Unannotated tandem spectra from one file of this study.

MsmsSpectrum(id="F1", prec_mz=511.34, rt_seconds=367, m_z=[83.05, 95.09, 98.02, 107.09, 121.10, 134.06, 149.10, 159.12, 169.75, 175.11, 215.15, 215.17, 304.25, 368.32, 433.31, 451.32, 471.22, 511.34], intensity=[115, 101, 79, 178, 94, 87, 110, 104, 80, 84, 621, 133, 114, 82, 79, 109, 86, 999])

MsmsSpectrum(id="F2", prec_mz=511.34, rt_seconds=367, m_z=[52.06, 55.05, 69.07, 79.05, 95.09, 105.07, 107.09, 109.10, 121.10, 123.08, 145.10, 157.10, 171.12, 183.12, 193.10, 197.02, 220.00, 511.34], intensity=[124, 165, 212, 156, 287, 179, 732, 187, 158, 236, 144, 158, 160, 247, 133, 126, 179, 999])

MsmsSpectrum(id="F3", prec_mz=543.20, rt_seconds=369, m_z=[51.06, 63.08, 65.00, 72.76, 82.33, 101.39, 113.86, 215.16, 293.32], intensity=[121, 118, 112, 118, 118, 118, 136, 999, 128])

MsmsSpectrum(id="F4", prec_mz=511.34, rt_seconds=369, m_z=[56.12, 60.18, 65.80, 72.88, 91.05, 125.56, 193.10, 240.75], intensity=[897, 999, 760, 882, 911, 819, 929, 965])

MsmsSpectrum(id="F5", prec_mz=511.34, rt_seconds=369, m_z=[56.81, 58.43, 59.62, 69.32, 215.13, 215.16, 304.25, 511.25, 511.34], intensity=[23, 14, 16, 16, 35, 107, 21, 38, 999])

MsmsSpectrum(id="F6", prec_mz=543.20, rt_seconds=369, m_z=[55.42, 57.93, 75.35, 76.57, 106.04, 107.38, 145.51, 174.03, 220.02], intensity=[139, 124, 138, 121, 138, 141, 148, 999, 190])

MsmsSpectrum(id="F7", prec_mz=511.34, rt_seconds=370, m_z=[56.81, 56.82, 103.74, 106.06, 176.14, 215.14, 215.16, 304.24, 411.87, 511.34], intensity=[27, 18, 21, 24, 22, 71, 92, 20, 25, 999])

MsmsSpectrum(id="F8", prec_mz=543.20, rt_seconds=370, m_z=[54.47, 56.20, 56.98, 74.76, 77.74, 79.85, 93.68, 202.73, 215.16, 215.18, 264.90, 304.26], intensity=[281, 294, 269, 314, 371, 293, 280, 280, 996, 999, 275, 338])

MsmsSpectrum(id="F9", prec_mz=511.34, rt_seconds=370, m_z=[54.43, 82.72, 102.89, 153.78, 220.01, 248.05, 289.26, 415.99], intensity=[628, 646, 613, 584, 999, 700, 806, 666])

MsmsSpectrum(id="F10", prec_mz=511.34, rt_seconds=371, m_z=[59.52, 59.58, 63.48, 86.28, 89.15, 115.70, 362.99, 511.34], intensity=[33, 30, 35, 37, 33, 36, 46, 999])

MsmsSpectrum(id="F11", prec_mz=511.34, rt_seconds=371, m_z=[64.51, 64.82, 86.89, 153.89, 172.22, 215.13, 215.16, 241.19, 337.05, 511.34], intensity=[25, 24, 27, 26, 29, 59, 187, 28, 26, 999])

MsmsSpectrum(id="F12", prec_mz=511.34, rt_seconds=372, m_z=[71.74, 74.19, 97.52, 116.14, 144.92, 161.79, 166.25, 220.02, 511.34], intensity=[50, 48, 48, 46, 52, 47, 52, 77, 999])

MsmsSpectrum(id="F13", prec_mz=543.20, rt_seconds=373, m_z=[50.17, 53.22, 63.85, 69.55, 98.86, 109.93, 220.02, 275.65, 307.42, 388.98], intensity=[708, 665, 702, 836, 850, 966, 919, 999, 924, 967])

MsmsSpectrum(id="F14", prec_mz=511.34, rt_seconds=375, m_z=[56.81, 63.17, 65.88, 73.13, 74.59, 89.10, 132.53, 137.06, 215.14, 215.17, 337.58, 511.34], intensity=[31, 22, 20, 21, 26, 20, 22, 27, 138, 66, 25, 999])
